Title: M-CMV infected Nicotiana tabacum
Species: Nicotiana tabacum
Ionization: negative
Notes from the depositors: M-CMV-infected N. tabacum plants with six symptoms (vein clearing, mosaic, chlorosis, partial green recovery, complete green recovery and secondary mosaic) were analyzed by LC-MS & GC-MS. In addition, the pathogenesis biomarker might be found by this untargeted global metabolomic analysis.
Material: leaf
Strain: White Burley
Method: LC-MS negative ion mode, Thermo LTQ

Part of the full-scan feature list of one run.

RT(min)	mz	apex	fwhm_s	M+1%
0.72	501.0	1.5e3	5	-
0.72	519.0	1.4e3	3	-
0.72	379.1	4.3e3	9	-
0.72	212.1	4.3e3	8	-
0.72	338.4	3.8e3	4	-
0.72	154.0	3.6e3	3	-
0.72	422.0	2.9e3	3	-
0.72	109.0	2.8e3	4	-
0.72	141.1	2.2e3	3	-
0.72	579.3	2.1e3	4	-
0.72	605.5	1.7e3	5	-
0.72	541.0	1.7e3	5	-
0.72	439.9	1.7e3	3	-
0.72	481.2	1.5e3	2	-
0.72	563.0	1.4e3	4	-
0.72	483.0	1.3e3	5	-
0.73	300.1	2.7e3	5	-
0.73	420.9	2.4e3	6	-
0.73	139.0	2.4e3	11	-
0.73	699.0	2.1e3	4	-
0.73	303.0	1.8e3	6	-
0.73	624.2	1.7e3	5	-
0.73	530.1	1.4e3	6	-
0.73	462.9	1.4e3	7	-
0.73	459.1	1.2e3	6	-
0.73	490.0	1.1e3	5	-
0.74	256.9	4.1e3	7	30
0.74	393.1	3.3e3	6	-
0.74	485.7	3.3e3	3	-
0.74	353.0	2.4e3	6	-
0.74	361.8	1.8e3	3	-
0.74	418.2	1.7e3	5	-
0.74	392.0	1.7e3	3	-
0.74	471.8	1.6e3	3	-
0.74	536.0	1.6e3	6	-
0.74	574.3	1.5e3	2	-
0.74	564.3	1.5e3	3	-
0.74	652.9	1.3e3	4	-
0.74	702.2	8.4e2	3	-
0.75	536.7	5.0e3	3	-
0.75	299.1	3.7e3	5	-
0.75	496.0	3.1e3	3	-
0.75	516.2	2.5e3	4	-
0.75	240.1	2.1e3	8	-
0.75	578.0	2.1e3	5	-
0.75	635.1	1.3e3	3	-
0.75	674.3	1.3e3	3	-
0.75	156.1	1.1e3	4	-
0.75	721.8	1.0e3	4	-
0.75	140.1	9.2e2	4	-
0.75	608.1	9.1e2	4	-
0.76	478.2	5.3e3	2	-
0.76	493.0	5.2e3	3	34
0.76	461.0	3.6e3	3	-
0.76	537.1	3.3e3	4	-
0.76	296.9	3.0e3	4	-
0.76	202.0	2.9e3	9	-
0.76	473.2	2.8e3	5	-
0.76	640.2	2.6e3	3	50
0.76	574.9	2.5e3	4	-
0.76	290.2	2.4e3	3	-
0.76	451.2	2.3e3	2	-
0.76	190.3	2.2e3	6	-
0.76	617.1	1.8e3	3	-
0.76	545.2	1.8e3	6	-
0.76	494.8	1.6e3	3	-
0.76	675.9	1.1e3	3	-
0.76	723.1	9.4e2	4	-
0.76	291.1	5.8e3	3	-
0.76	391.1	5.3e3	2	-
0.76	707.2	2.6e3	2	-
0.76	440.2	2.2e3	2	-
0.76	470.9	1.9e3	5	-
0.76	669.2	1.8e3	2	-
0.76	577.0	1.7e3	3	-
0.76	495.1	1.7e3	6	-
0.76	678.1	1.6e3	3	-
0.76	745.3	1.6e3	1	-
0.76	715.1	1.5e3	2	-
0.76	293.0	1.5e3	9	-
0.76	501.5	1.4e3	3	-
0.76	692.1	1.3e3	2	-
0.76	783.4	1.2e3	2	-
0.76	430.9	1.1e3	2	-
0.76	835.8	7.2e2	2	-
0.77	159.1	5.6e3	7	-
0.77	477.1	2.1e3	7	-
0.77	531.1	1.8e3	3	-
0.77	376.0	1.5e3	4	-
0.77	676.6	1.5e3	4	-
0.77	296.2	9.9e2	5	-
0.77	383.0	9.1e2	6	-
0.77	505.1	8.8e2	4	-
0.77	600.2	8.1e2	3	-
0.78	256.4	6.0e3	4	-
0.78	322.9	3.6e3	5	-
0.78	302.1	2.9e3	4	-
0.78	347.0	1.3e3	5	-
0.78	295.1	1.2e3	6	-
0.78	352.2	8.5e2	2	-
0.79	203.0	5.4e3	7	-
0.79	276.8	4.7e3	8	-
0.79	144.1	4.5e3	3	-
0.79	400.8	1.5e3	5	-
0.79	406.0	1.2e3	2	-
0.79	206.2	9.9e2	3	-
0.79	344.0	9.4e2	4	-
0.79	573.7	7.7e2	3	-
0.79	407.0	7.4e2	6	-
0.79	587.1	6.5e2	3	-
0.79	236.1	2.3e3	4	-
0.79	297.2	1.7e3	3	-
0.79	384.9	1.1e3	2	-
0.79	527.2	8.5e2	4	-
0.79	272.1	7.8e2	4	-
0.80	86.2	4.9e3	3	-
0.80	176.2	2.6e3	14	-
0.80	327.0	8.6e2	3	-
0.80	368.4	7.6e2	3	-
0.81	206.1	8.8e2	10	-
0.81	443.9	8.1e2	5	-
0.81	361.6	7.9e2	2	-
0.81	525.1	7.8e2	1	-
0.82	588.3	6.6e2	1	-
0.83	440.8	3.0e3	2	-
0.83	318.1	1.7e3	3	-
0.83	478.8	1.3e3	2	-
0.83	683.1	1.2e3	2	-
0.83	405.0	1.1e3	6	-
0.83	562.7	8.2e2	2	-
0.83	705.3	6.7e2	2	-
0.83	721.3	6.6e2	2	-
0.83	418.8	1.3e3	2	-
0.83	292.0	9.7e2	5	-
0.83	419.7	9.0e2	4	-
0.83	584.9	7.6e2	4	-
0.84	234.0	3.0e3	2	-
0.85	106.1	2.9e3	3	-
0.85	252.2	9.6e2	10	-
0.87	665.4	8.4e2	3	43
0.87	332.9	2.0e3	6	-
0.87	349.0	6.6e2	3	-
0.88	80.5	1.8e3	3	-
0.89	309.2	4.3e3	2	-
0.89	260.1	2.7e3	4	-
0.89	98.2	2.0e3	8	-
0.89	303.2	1.2e3	2	-
0.91	304.0	4.0e3	2	23
0.91	246.1	1.1e3	3	-
0.92	265.0	3.0e3	2	-
0.92	296.5	6.6e2	9	-
0.92	236.8	2.6e3	18	-
0.92	200.2	1.4e3	7	-
0.93	215.1	2.4e3	2	-
0.93	665.1	8.9e2	1	-
0.93	336.2	7.2e2	4	-
0.94	307.1	1.8e3	2	-
0.94	351.0	6.8e2	3	-
0.95	234.1	1.2e3	2	-
0.97	278.6	8.4e2	3	-
0.98	536.3	1.2e3	2	26
0.98	382.2	1.2e3	2	-
1.00	244.1	6.8e2	7	-
1.02	327.1	4.3e3	2	14
1.02	222.1	2.9e3	5	-
1.02	349.2	7.2e2	2	-
1.02	503.2	9.7e2	3	-
1.03	243.1	3.6e3	2	-
1.03	395.1	2.4e3	2	-
1.03	190.1	8.9e2	3	-
1.03	278.7	7.0e2	2	-
1.04	305.0	5.2e3	2	15
1.04	342.1	1.3e3	1	-
1.05	320.1	1.3e3	3	18
1.05	271.1	1.2e3	5	-
1.06	312.6	2.9e3	4	-
1.06	267.1	2.5e3	4	-
1.06	268.1	1.3e3	3	-
1.06	417.2	1.2e3	3	33
1.06	194.0	1.2e3	4	-
1.06	669.5	1.0e3	4	-
1.06	252.3	1.0e3	3	-
1.06	291.1	9.9e2	3	-
1.06	325.0	8.8e2	5	-
1.07	302.9	4.5e3	2	-
1.07	477.3	4.0e3	2	-
1.07	269.0	3.8e3	3	-
1.07	196.9	3.5e3	5	-
1.07	212.2	2.9e3	2	-
1.07	359.1	2.2e3	2	23
1.07	312.2	2.2e3	2	-
1.07	402.2	1.9e3	2	-
1.07	401.1	1.7e3	3	-
1.07	403.1	1.7e3	3	-
1.07	535.3	1.6e3	2	45
1.07	235.0	1.5e3	3	-
1.07	479.3	1.4e3	2	-
1.07	493.4	1.3e3	2	-
1.07	251.1	1.3e3	2	-
1.07	669.2	1.1e3	2	-
1.07	551.2	9.6e2	2	-
1.07	537.3	8.2e2	1	-
1.07	685.2	7.9e2	3	41
1.08	148.1	5.2e3	2	-
1.08	308.1	1.4e3	2	-
1.08	206.0	1.4e3	3	-
1.08	218.1	1.3e3	3	-
1.08	270.4	8.4e2	6	-
1.08	397.1	7.8e2	2	-
1.09	245.1	2.5e3	2	29
1.10	202.1	2.2e3	3	-
1.10	405.1	9.9e2	2	-
1.11	178.3	3.6e3	4	-
1.11	373.1	1.9e3	2	31
1.12	118.2	1.8e3	6	-
1.12	297.2	1.7e3	5	-
1.13	317.4	7.9e2	5	-
1.14	503.3	2.5e3	4	18
1.16	259.1	2.0e3	4	-
1.16	330.1	6.1e3	2	25
1.16	245.0	1.9e3	2	-
1.16	267.1	1.9e3	3	-
1.16	257.2	1.4e3	3	-
1.16	156.1	1.1e3	21	-
1.17	405.1	2.6e3	2	34
1.17	313.1	2.3e3	2	-
1.17	404.2	8.2e2	2	-
1.17	316.2	6.6e2	3	-
1.18	494.9	5.3e3	2	-
1.18	172.1	3.2e3	2	-
1.18	465.8	2.0e3	4	-
1.18	295.1	1.2e3	3	-
1.18	280.0	1.1e3	2	-
1.18	303.1	1.1e3	2	-
1.18	278.5	1.1e3	2	-
1.18	346.1	1.0e3	3	-
1.18	302.0	9.7e2	4	-
1.18	286.9	9.6e2	2	-
1.18	258.2	8.6e2	3	-
1.18	543.0	6.7e2	5	-
1.19	216.1	7.9e2	4	-
1.20	225.9	5.8e3	2	-
1.20	229.9	2.1e3	2	-
1.20	377.0	1.0e3	3	-
1.21	326.8	9.0e2	2	-
1.22	470.2	8.8e2	1	35
1.23	317.2	7.5e2	16	-
1.24	467.3	1.4e3	2	-
1.24	156.3	1.1e3	6	-
1.24	443.1	6.5e2	2	-
1.25	190.2	1.6e3	21	-
1.25	341.2	1.4e3	3	-
1.25	285.2	1.1e3	6	-
1.25	282.1	1.4e3	3	-
1.25	610.3	1.2e3	2	-
1.25	629.3	9.1e2	2	-
1.25	304.1	9.0e2	3	-
1.25	342.1	6.8e2	5	-
1.26	285.9	9.4e2	4	-
1.26	396.9	9.2e2	3	-
1.27	503.1	2.6e3	3	22
1.27	259.2	1.3e3	3	-
1.27	176.4	1.2e3	5	-
1.27	380.3	1.1e3	3	26
1.28	373.2	2.5e3	2	21
1.28	327.9	8.3e2	2	-
1.28	349.2	7.0e2	3	-
1.29	319.4	9.4e2	4	-
1.30	467.3	1.5e3	2	-
1.30	160.2	1.4e3	3	-
1.30	457.4	1.1e3	3	-
1.30	458.4	6.8e2	3	-
1.30	217.1	5.6e3	2	-
1.30	337.2	7.5e2	2	-
1.31	170.0	3.7e3	2	-
1.31	264.2	8.7e2	3	-
1.31	323.1	6.7e2	3	-
1.32	98.1	2.0e3	62	-
1.33	353.1	1.3e3	2	-
1.34	328.8	5.9e3	2	22
1.34	361.2	4.4e3	2	18
1.34	247.0	1.9e3	2	-
1.34	336.0	1.3e3	3	-
1.34	612.3	7.1e2	2	-
1.35	142.0	1.7e3	2	-
1.35	358.2	7.9e2	2	-
1.35	351.0	7.6e2	2	-
1.35	421.2	6.9e2	5	-
1.35	322.1	6.7e2	2	-
1.35	218.1	3.4e3	2	-
1.35	311.1	2.1e3	2	25
1.35	118.2	1.9e3	15	-
1.35	373.3	9.4e2	2	-
1.35	458.2	7.4e2	2	-
1.37	234.2	2.6e3	2	-
1.37	509.2	2.4e3	1	47
1.37	261.1	1.4e3	6	-
1.37	342.3	1.4e3	2	-
1.37	341.2	1.3e3	2	-
1.37	315.1	1.0e3	2	-
1.38	285.2	4.1e3	2	-
1.38	343.0	3.5e3	4	-
1.38	326.9	3.5e3	2	15
1.38	260.8	2.3e3	2	-
1.38	776.7	1.6e3	2	-
1.38	644.1	1.2e3	3	-
1.38	419.2	9.0e2	2	45
1.38	645.2	8.6e2	1	-
1.38	299.1	8.4e2	2	-
1.38	548.8	8.4e2	5	-
1.38	769.2	7.8e2	3	38
1.38	433.3	7.8e2	3	-
1.38	205.1	5.5e3	2	16
1.38	267.0	4.5e3	2	-
1.38	194.1	2.8e3	3	-
1.38	533.2	2.0e3	2	-
1.38	415.2	1.5e3	2	-
1.38	423.4	1.5e3	2	-
1.38	689.3	9.2e2	3	-
1.38	535.2	8.3e2	3	-
1.38	380.9	7.9e2	3	-
1.38	524.4	7.6e2	4	-
1.39	192.0	3.3e3	2	-
1.39	192.9	3.1e3	28	-
1.39	309.2	1.8e3	2	-
1.39	294.6	1.7e3	3	-
1.39	365.2	9.7e2	3	-
1.39	266.3	8.6e2	3	-
1.39	324.1	8.3e2	3	-
1.39	481.4	7.5e2	2	-
1.39	313.1	6.7e2	13	-
1.40	220.1	1.9e3	4	-
1.40	222.1	1.4e3	4	-
1.40	319.3	1.3e3	2	33
1.40	321.4	8.0e2	4	-
1.41	160.3	1.9e3	3	-
1.42	341.1	3.7e3	2	-
1.42	293.2	2.5e3	4	-
1.42	359.2	1.2e3	1	33
1.42	323.2	2.3e3	2	-
1.42	257.2	1.1e3	4	-
1.42	316.3	1.0e3	3	-
1.43	281.1	4.5e3	3	-
1.43	437.2	2.3e3	2	-
1.43	235.1	1.1e3	11	-
1.43	302.2	8.2e2	3	-
1.43	258.1	7.1e2	3	-
1.43	240.0	7.1e2	4	-
1.45	421.1	5.0e3	2	18
1.45	382.2	2.6e3	2	38
1.45	210.1	2.1e3	2	-
1.45	353.1	1.0e3	2	-
1.45	665.1	1.0e3	3	-
1.45	459.5	7.5e2	2	-
1.46	460.2	1.7e3	3	32
1.46	140.0	1.4e3	3	-
1.46	405.1	6.7e2	3	-
1.46	497.3	6.6e2	8	-
1.46	386.1	1.6e3	2	-
1.46	326.9	1.2e3	2	-
1.46	387.2	8.7e2	3	-
1.46	388.2	7.4e2	5	-
1.47	216.0	4.7e3	2	22
1.47	178.4	3.7e3	3	-
1.47	277.1	8.4e2	4	-
1.48	223.9	1.2e3	4	-
1.49	176.2	1.1e3	11	-
1.49	308.2	8.4e2	3	-
1.50	353.0	1.7e3	2	33
1.50	373.1	1.0e3	3	-
1.50	634.1	1.9e3	1	28
1.50	500.3	1.2e3	4	-
1.51	293.2	3.1e3	2	-
1.51	279.1	2.6e3	3	-
1.51	245.0	2.4e3	3	-
1.51	188.0	1.7e3	2	-
1.51	280.1	1.3e3	2	-
1.51	335.3	1.3e3	1	-
1.51	285.1	1.2e3	6	-
1.51	242.2	1.1e3	4	-
1.51	469.6	8.9e2	3	-
1.52	296.3	8.1e2	2	-
1.52	202.1	7.6e2	10	-
1.52	474.2	6.6e2	6	-
1.53	236.6	2.2e3	24	-
1.53	244.2	1.7e3	3	-
1.53	239.1	1.5e3	5	-
1.53	323.1	1.3e3	2	-
1.53	444.3	1.2e3	3	-
1.53	309.1	9.1e2	2	-
1.53	383.1	8.0e2	3	-
1.53	405.0	7.2e2	2	-
1.54	267.1	3.5e3	2	-
1.54	515.3	2.4e3	2	26
1.54	367.3	1.8e3	2	-
1.55	501.2	5.7e3	1	24
1.55	357.1	9.1e2	3	-
1.55	343.1	2.0e3	2	-
1.56	222.1	1.8e3	10	-
1.56	359.3	7.8e2	4	-
